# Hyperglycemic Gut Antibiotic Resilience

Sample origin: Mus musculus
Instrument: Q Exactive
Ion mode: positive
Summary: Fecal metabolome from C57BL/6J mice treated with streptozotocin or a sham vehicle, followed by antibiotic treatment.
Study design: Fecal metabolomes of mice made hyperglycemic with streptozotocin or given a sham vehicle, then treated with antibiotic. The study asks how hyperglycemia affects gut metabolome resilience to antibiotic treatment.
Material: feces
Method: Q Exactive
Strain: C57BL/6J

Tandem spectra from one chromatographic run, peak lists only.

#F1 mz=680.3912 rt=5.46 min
**20-100%** 95.0841	109.0995	119.0837	441.3305	487.3347
**5-20%** 107.0839	145.0990	149.0938	185.1297	187.1454

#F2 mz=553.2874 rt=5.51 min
**20-100%** 85.0271	553.2855
**5-20%** 60.0801	67.0533	79.0531	84.0796	91.0529	93.0685	105.0683	144.1000

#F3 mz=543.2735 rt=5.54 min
**20-100%** 70.0641	86.0951	116.0689	120.0791	140.0686
**5-20%** 253.1510	263.1354	281.1456
**0-5%** 103.0526	185.0891

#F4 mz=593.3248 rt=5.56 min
**20-100%** 285.1553	343.1599	344.1674	593.3244
**5-20%** 136.0736	164.0682	211.1198	225.1352	271.1400	468.2417

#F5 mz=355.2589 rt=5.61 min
**20-100%** 179.0313	355.2576
**5-20%** 81.0687	95.0842	105.0684	107.0840	119.0837	133.0993	145.0991	299.0867

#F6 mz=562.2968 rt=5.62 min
**20-100%** 411.2833	429.2932	482.3402
**5-20%** 95.0841	105.0686	107.0839	133.0993	145.0993	159.1147	393.2717

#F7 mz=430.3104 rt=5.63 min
**20-100%** 85.0272	430.3097
**5-20%** 60.0801	287.2173
**0-5%** 57.0329	67.0533	69.0689	81.0687	95.0842	144.0999

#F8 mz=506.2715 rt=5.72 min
**20-100%** 355.2574	373.2677
**5-20%** 81.0686	95.0840	105.0682	107.0838	119.0839	145.0991	159.1146	213.1607

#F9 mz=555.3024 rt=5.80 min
**20-100%** 85.0271	555.3014
**5-20%** 60.0801	84.0795	91.0529	105.0684	119.0839	130.0844	144.0998	333.2008

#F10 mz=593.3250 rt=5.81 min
**20-100%** 180.0993	303.1658	344.1676	593.3239
**5-20%** 81.0687	124.0739	285.1558	343.1604	345.1755	468.2414

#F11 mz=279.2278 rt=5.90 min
**20-100%** 201.0434	219.0536
**5-20%** 67.0534	81.0687	95.0842	173.0488	279.2274
**0-5%** 79.0532	95.0476	109.0997

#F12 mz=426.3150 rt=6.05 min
**20-100%** 355.2576	373.2676
**5-20%** 81.0686	95.0842	105.0682	107.0839	119.0837	145.0990	147.1146	159.1144
